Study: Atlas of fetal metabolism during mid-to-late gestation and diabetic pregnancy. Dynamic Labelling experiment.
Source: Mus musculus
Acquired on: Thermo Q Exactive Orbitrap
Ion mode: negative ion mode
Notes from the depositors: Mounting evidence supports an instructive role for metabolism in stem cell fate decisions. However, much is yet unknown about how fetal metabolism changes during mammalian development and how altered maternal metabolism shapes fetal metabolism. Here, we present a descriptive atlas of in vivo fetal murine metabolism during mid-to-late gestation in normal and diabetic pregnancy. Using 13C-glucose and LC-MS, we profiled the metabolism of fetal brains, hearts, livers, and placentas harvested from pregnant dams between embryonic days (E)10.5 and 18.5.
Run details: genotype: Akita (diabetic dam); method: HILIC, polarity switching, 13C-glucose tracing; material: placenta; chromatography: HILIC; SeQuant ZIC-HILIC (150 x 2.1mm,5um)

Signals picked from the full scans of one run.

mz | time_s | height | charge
366.1069 | 431 | 2.3e6 | -
179.0545 | 431 | 2.0e6 | 1
113.0228 | 431 | 1.9e6 | 1
98.0054 | 431 | 1.5e6 | 1
89.0228 | 431 | 1.5e6 | 1
310.1241 | 431 | 9.3e5 | 1
101.0228 | 431 | 9.1e5 | 1
228.0797 | 431 | 7.8e5 | 1
161.0438 | 431 | 7.2e5 | 1
372.1282 | 431 | 6.5e5 | -
85.0279 | 431 | 6.2e5 | 1
152.0424 | 431 | 4.9e5 | -
299.0862 | 431 | 4.7e5 | -
185.0746 | 431 | 3.4e5 | -
112.0500 | 431 | 3.4e5 | -
119.0333 | 431 | 3.4e5 | -
206.9621 | 431 | 2.9e5 | -
92.0329 | 431 | 2.9e5 | -
267.0709 | 431 | 2.5e5 | -
379.1436 | 431 | 2.5e5 | -
370.1128 | 431 | 2.5e5 | 1
131.0333 | 431 | 2.1e5 | -
247.0922 | 431 | 2.1e5 | -
169.0060 | 431 | 2.0e5 | -
104.0337 | 434 | 3.2e6 | 1
110.9837 | 434 | 1.8e6 | -
78.9575 | 434 | 1.4e6 | -
191.0181 | 434 | 8.3e5 | 1
87.0072 | 434 | 8.0e5 | -
284.0974 | 434 | 6.0e5 | 1
215.0312 | 434 | 5.6e5 | -
217.0283 | 434 | 2.0e5 | -
188.1025 | 437 | 2.1e5 | -
132.0286 | 440 | 2.0e7 | 1
169.9845 | 440 | 3.1e6 | 1
115.0021 | 440 | 1.0e6 | 1
154.0105 | 440 | 9.4e5 | 1
160.0598 | 440 | 5.2e5 | 1
114.0180 | 440 | 4.3e5 | -
225.9510 | 440 | 2.7e5 | -
247.0381 | 440 | 2.1e5 | -
174.0392 | 443 | 4.1e6 | 1
96.9681 | 443 | 2.2e6 | -
130.0493 | 443 | 4.2e5 | -
150.9928 | 443 | 2.8e5 | -
214.0471 | 447 | 6.2e6 | 1
252.0032 | 447 | 3.5e5 | -
273.0369 | 450 | 2.7e6 | 1
96.9681 | 453 | 2.7e6 | -
182.0572 | 453 | 1.6e6 | 1
112.0388 | 453 | 9.4e5 | 1
244.0577 | 453 | 4.0e5 | 1
122.9836 | 453 | 2.6e5 | -
74.0232 | 453 | 2.2e5 | -
300.0475 | 456 | 3.9e5 | -
334.1240 | 459 | 8.0e5 | 1
171.0048 | 463 | 8.4e5 | 1
274.1033 | 463 | 5.5e5 | 1
131.0810 | 466 | 1.7e6 | 1
558.0615 | 466 | 1.2e6 | 1
174.0868 | 466 | 8.2e5 | 1
210.9998 | 466 | 3.3e5 | -
204.9118 | 466 | 2.8e5 | -
166.0277 | 470 | 2.0e6 | 1
487.0977 | 470 | 1.8e6 | 1
428.0243 | 470 | 1.7e6 | 1
129.0177 | 470 | 1.2e6 | 1
298.0224 | 470 | 3.5e5 | 1
429.0559 | 470 | 2.4e5 | 1
117.0178 | 473 | 1.6e6 | 1
345.0088 | 473 | 4.0e5 | 1
280.1025 | 473 | 2.8e5 | 1
323.0271 | 476 | 9.4e6 | 1
210.0270 | 476 | 4.2e5 | -
172.9563 | 476 | 3.6e5 | -
154.9457 | 476 | 2.6e5 | -
76.9685 | 480 | 6.0e5 | -
193.0338 | 480 | 5.1e5 | 1
606.0713 | 483 | 8.9e6 | 1
302.5322 | 483 | 2.6e6 | 2
628.0530 | 483 | 6.1e5 | 1
111.0184 | 483 | 3.3e5 | -
494.0446 | 483 | 3.0e5 | 1
563.0655 | 483 | 2.8e5 | 1
243.0261 | 483 | 2.5e5 | -
147.0282 | 486 | 2.7e6 | 1
613.1368 | 486 | 1.4e6 | 1
233.0764 | 486 | 2.2e5 | -
78.9575 | 490 | 4.5e6 | -
482.1255 | 490 | 3.5e5 | 1
219.0608 | 490 | 2.4e5 | -
217.9876 | 490 | 2.3e5 | -
295.9650 | 490 | 2.1e5 | -
303.0114 | 493 | 8.0e5 | -
281.0296 | 493 | 7.2e5 | -
346.0539 | 493 | 6.5e5 | 1
134.0455 | 493 | 6.2e5 | 1
161.9920 | 493 | 4.2e5 | -
448.0019 | 493 | 2.5e5 | -
203.0658 | 493 | 2.0e5 | -
140.0101 | 496 | 2.1e7 | 1
426.0201 | 496 | 6.9e6 | 1
94.9791 | 496 | 2.8e6 | -
219.9766 | 496 | 3.1e5 | -
105.0177 | 496 | 2.6e5 | -
78.9575 | 500 | 7.4e6 | -
229.0104 | 500 | 2.8e6 | 1
333.0576 | 500 | 2.3e6 | 1
237.9872 | 500 | 1.1e6 | -
314.0173 | 500 | 9.7e5 | 1
259.9693 | 500 | 6.4e5 | -
326.9871 | 500 | 3.1e5 | -
357.9457 | 500 | 2.0e5 | -
347.0380 | 503 | 1.4e6 | 1
122.9052 | 503 | 5.0e5 | -
140.9157 | 503 | 2.2e5 | -
133.0126 | 506 | 2.3e7 | 1
115.0021 | 506 | 5.2e6 | 1
322.0429 | 506 | 2.6e6 | 1
136.0226 | 506 | 2.1e5 | -
194.9449 | 510 | 2.4e6 | -
176.9343 | 510 | 2.2e6 | -
216.9269 | 510 | 8.1e5 | -
274.1397 | 510 | 7.3e5 | 1
314.9039 | 510 | 5.6e5 | -
230.9953 | 510 | 4.6e5 | -
292.9221 | 510 | 4.4e5 | -
118.9499 | 510 | 3.4e5 | -
198.9163 | 510 | 3.4e5 | -
336.8857 | 510 | 2.5e5 | -
236.9012 | 510 | 2.4e5 | -
254.9119 | 510 | 2.3e5 | -
259.0212 | 513 | 2.1e6 | 1
560.1373 | 513 | 5.7e5 | 1
307.1496 | 513 | 2.2e5 | -
279.5652 | 513 | 2.0e5 | 2
96.9680 | 516 | 1.4e7 | 1
445.0508 | 516 | 1.1e6 | 1
195.9906 | 516 | 9.6e5 | 1
207.0131 | 516 | 9.5e5 | 1
423.0201 | 516 | 2.8e5 | -
349.0200 | 516 | 2.6e5 | -
124.0058 | 520 | 1.5e6 | 1
152.0006 | 520 | 7.9e5 | 1
482.0996 | 523 | 9.5e5 | 1
629.1318 | 523 | 6.3e5 | 1
321.0618 | 523 | 2.9e5 | 1
179.0545 | 526 | 9.5e6 | 1
289.0318 | 526 | 1.5e6 | 1
367.1033 | 526 | 4.4e5 | -
174.9453 | 526 | 3.8e5 | -
277.0316 | 526 | 3.5e5 | -
201.0365 | 526 | 3.5e5 | -
395.0616 | 526 | 3.1e5 | -
299.0136 | 526 | 2.8e5 | -
135.0282 | 530 | 1.1e7 | 1
161.0439 | 530 | 1.4e6 | 1
241.0105 | 530 | 1.2e6 | 1
359.1178 | 530 | 5.3e5 | -
283.0286 | 530 | 3.0e5 | -
361.0054 | 530 | 2.1e5 | -
230.9954 | 530 | 2.1e5 | -
341.1071 | 533 | 4.0e5 | 1
503.1594 | 533 | 3.6e5 | 1
383.1177 | 533 | 2.0e5 | 1
565.0449 | 537 | 7.0e6 | 1
282.0191 | 537 | 1.0e6 | 2
571.0649 | 537 | 7.0e5 | 1
587.0268 | 537 | 5.3e5 | 1
568.0547 | 537 | 4.5e5 | 1
111.0184 | 537 | 2.3e5 | -
522.0392 | 537 | 2.2e5 | 1
425.0788 | 540 | 9.9e5 | 1
296.0068 | 540 | 4.3e5 | 1
132.0286 | 540 | 3.2e5 | -
362.0493 | 547 | 7.8e6 | 1
384.0310 | 550 | 4.9e5 | 1
254.9805 | 550 | 4.3e5 | 1
241.0582 | 550 | 2.9e5 | 1
259.0213 | 554 | 3.1e6 | 1
275.0872 | 557 | 5.2e5 | 1
505.9858 | 561 | 3.0e6 | 1
402.9930 | 561 | 1.2e6 | 1
426.0203 | 561 | 7.7e5 | 1
527.9678 | 561 | 2.9e5 | 1
307.1498 | 561 | 2.8e5 | 1
665.2117 | 568 | 1.0e6 | 1
146.0443 | 568 | 7.9e5 | 1
128.0337 | 568 | 2.0e5 | -
172.9564 | 575 | 5.4e5 | -
154.9458 | 575 | 3.9e5 | -
96.9586 | 575 | 3.5e5 | -
88.9865 | 582 | 7.8e5 | -
402.0090 | 582 | 3.7e5 | 1
288.9484 | 582 | 3.0e5 | -
184.9841 | 585 | 1.8e6 | 1
187.9942 | 585 | 2.0e5 | -
96.9586 | 589 | 7.3e6 | -
94.9791 | 589 | 3.0e6 | -
588.0722 | 589 | 5.9e5 | 1
226.9404 | 589 | 2.5e5 | -
293.5328 | 589 | 2.3e5 | 2
611.1417 | 592 | 2.2e7 | 1
305.0674 | 592 | 8.3e6 | 2
633.1236 | 592 | 1.8e6 | 1
709.1090 | 592 | 7.4e5 | 1
306.0657 | 592 | 5.9e5 | 2
289.0666 | 592 | 5.3e5 | -
655.1055 | 592 | 5.3e5 | 1
271.0561 | 592 | 4.9e5 | 1
272.0877 | 592 | 4.7e5 | 1
731.0915 | 592 | 3.5e5 | 1
304.0595 | 592 | 2.8e5 | -
677.0873 | 592 | 2.3e5 | 1
753.0740 | 592 | 2.0e5 | 1
640.1370 | 595 | 8.7e5 | 1
118.9404 | 595 | 6.1e5 | -
216.9080 | 595 | 5.1e5 | -
98.9543 | 595 | 4.4e5 | -
174.9358 | 595 | 4.2e5 | -
252.9135 | 595 | 4.0e5 | -
554.1204 | 595 | 2.7e5 | 1
827.2642 | 595 | 2.7e5 | 1
170.9953 | 595 | 2.3e5 | -
261.0716 | 599 | 3.8e5 | -
353.0027 | 599 | 3.2e5 | -
94.9791 | 606 | 2.6e6 | -
172.9564 | 613 | 1.0e6 | -
154.9457 | 613 | 7.6e5 | -
232.9233 | 616 | 2.1e5 | -
604.0669 | 620 | 1.4e6 | 1
301.5299 | 620 | 4.3e5 | 2
442.0148 | 623 | 7.0e5 | 1
482.9587 | 626 | 5.2e5 | 1
78.9575 | 626 | 2.5e5 | -
124.0058 | 630 | 7.9e5 | -
535.0815 | 633 | 6.2e5 | 2
356.3854 | 633 | 2.3e5 | 3
173.0075 | 637 | 6.8e5 | 1
129.0177 | 637 | 5.5e5 | 1
191.0181 | 640 | 2.4e7 | 1
111.0072 | 640 | 4.5e6 | 1
87.0072 | 640 | 5.0e5 | 1
294.9919 | 640 | 4.0e5 | 1
234.9821 | 640 | 2.8e5 | -
213.0002 | 640 | 2.4e5 | -
94.9791 | 643 | 2.9e6 | -
338.9870 | 650 | 1.9e6 | 1
360.9690 | 650 | 2.7e5 | 1
345.0071 | 650 | 2.0e5 | -
264.9508 | 654 | 2.4e5 | -
94.9791 | 667 | 2.7e6 | -
462.0648 | 671 | 2.5e5 | 1
230.5284 | 671 | 2.3e5 | 2
579.0242 | 681 | 3.7e5 | 1
131.0810 | 681 | 2.3e5 | 1
194.9044 | 684 | 2.8e6 | -
116.9270 | 684 | 2.7e6 | -
272.8821 | 684 | 4.6e5 | -
195.9043 | 684 | 4.3e5 | 1
521.9807 | 684 | 3.0e5 | 1
117.9271 | 684 | 2.9e5 | 1
338.9870 | 691 | 4.8e5 | -
188.9378 | 701 | 2.3e5 | -
228.9304 | 705 | 4.1e5 | -
162.9587 | 705 | 2.9e5 | -
94.9791 | 729 | 3.0e6 | -
323.1445 | 732 | 2.8e5 | 1
320.0608 | 759 | 9.8e5 | 1
302.0504 | 759 | 8.9e5 | 1
342.0425 | 759 | 3.2e5 | -
240.0500 | 759 | 2.6e5 | -
232.9233 | 763 | 2.5e5 | -
94.9791 | 773 | 3.2e6 | -
145.0966 | 780 | 5.9e6 | 1
313.1844 | 780 | 1.4e6 | 1
185.0892 | 780 | 2.9e5 | 1
319.0619 | 780 | 2.5e5 | -
94.9791 | 810 | 3.2e6 | -
172.9564 | 810 | 1.4e6 | -
154.9458 | 810 | 9.9e5 | -
173.1029 | 816 | 3.7e6 | 1
131.0810 | 816 | 1.4e6 | 1
195.0849 | 816 | 4.7e5 | 1
178.0582 | 816 | 3.1e5 | 1
187.1185 | 873 | 5.4e5 | 1
94.9914 | 880 | 6.1e5 | -
94.9791 | 886 | 3.0e6 | -
94.9791 | 916 | 2.9e6 | -
94.9914 | 936 | 8.1e5 | -
94.9791 | 940 | 3.1e6 | -
94.9791 | 953 | 3.1e6 | -
94.9791 | 993 | 3.1e6 | -
94.9791 | 1006 | 3.0e6 | -
94.9791 | 1026 | 3.2e6 | -
94.9914 | 1036 | 1.3e6 | -
94.9791 | 1095 | 3.1e6 | -
94.9914 | 1109 | 1.6e6 | -
94.9791 | 1112 | 3.0e6 | -
94.9914 | 1129 | 1.6e6 | -
314.8845 | 1139 | 2.6e5 | -
94.9791 | 1152 | 3.0e6 | -
328.9235 | 1158 | 4.8e5 | -
406.9003 | 1165 | 5.6e5 | -
250.9464 | 1168 | 4.1e5 | -
94.9914 | 1181 | 1.8e6 | -
94.9914 | 1217 | 1.8e6 | -
254.9178 | 1217 | 2.6e5 | -
172.9687 | 1230 | 3.8e5 | -
94.9791 | 1234 | 3.0e6 | -
120.9707 | 1237 | 4.0e5 | -
94.9914 | 1250 | 1.9e6 | -
94.9791 | 1260 | 3.0e6 | -
154.9581 | 1280 | 6.8e5 | -
94.9791 | 1319 | 2.8e6 | -
94.9914 | 1329 | 1.9e6 | -
94.9791 | 1352 | 3.0e6 | -
109.0391 | 1368 | 9.3e5 | 1
83.0235 | 1368 | 7.0e5 | 1
122.0343 | 1368 | 2.8e5 | 1
134.0343 | 1368 | 2.7e5 | 1
148.0500 | 1368 | 2.7e5 | -
91.0286 | 1368 | 2.4e5 | -
125.0340 | 1368 | 2.0e5 | -
367.8800 | 1371 | 5.1e5 | -
98.0232 | 1371 | 2.6e5 | -
136.0500 | 1371 | 2.2e5 | -
140.9764 | 1375 | 2.6e6 | -
100.9840 | 1375 | 2.4e6 | -
106.0395 | 1375 | 1.3e6 | 1
612.7931 | 1375 | 6.5e5 | -
824.7214 | 1375 | 4.7e5 | -
930.6851 | 1375 | 3.4e5 | -
718.7572 | 1375 | 3.1e5 | -
132.0551 | 1375 | 2.8e5 | -
632.7894 | 1375 | 2.6e5 | -
665.7753 | 1375 | 2.4e5 | -
162.9585 | 1378 | 9.0e6 | 1
76.9685 | 1378 | 2.0e6 | -
268.9231 | 1378 | 1.0e6 | 1
96.9867 | 1378 | 4.6e5 | -
297.1515 | 1378 | 3.4e5 | -
170.9952 | 1378 | 2.9e5 | -
283.2629 | 1381 | 5.9e6 | 1
255.2316 | 1381 | 4.3e6 | 1
325.1826 | 1381 | 2.2e6 | 1
311.1672 | 1381 | 1.5e6 | 1
235.1199 | 1381 | 1.2e6 | 1
172.9563 | 1381 | 1.1e6 | -
95.9785 | 1381 | 1.1e6 | -
134.9714 | 1381 | 9.0e5 | -
339.1980 | 1381 | 7.9e5 | 1
96.9758 | 1381 | 7.6e5 | -
154.9457 | 1381 | 7.6e5 | -
154.9581 | 1381 | 5.8e5 | -
254.9178 | 1381 | 3.9e5 | -
250.9463 | 1381 | 3.6e5 | -
206.0453 | 1381 | 3.5e5 | 1
136.9413 | 1381 | 3.5e5 | -
312.0097 | 1381 | 3.2e5 | -
281.2472 | 1381 | 2.5e5 | -
77.9680 | 1381 | 2.3e5 | -
194.9507 | 1381 | 2.2e5 | -
156.9532 | 1381 | 2.0e5 | -
135.9434 | 1385 | 2.2e6 | 1
94.9790 | 1388 | 9.4e6 | -
336.3255 | 1388 | 4.3e5 | 1
205.1582 | 1388 | 3.2e5 | -
94.9790 | 1426 | 2.2e6 | -
94.9790 | 1460 | 2.1e6 | -
101.0592 | 1502 | 5.9e5 | -
101.0592 | 1515 | 5.9e5 | -
101.0592 | 1536 | 5.9e5 | -
94.9790 | 1553 | 1.7e6 | -
101.0592 | 1563 | 5.9e5 | -
101.0592 | 1577 | 6.0e5 | -
100.9840 | 1584 | 1.5e6 | -
101.0592 | 1608 | 5.9e5 | -
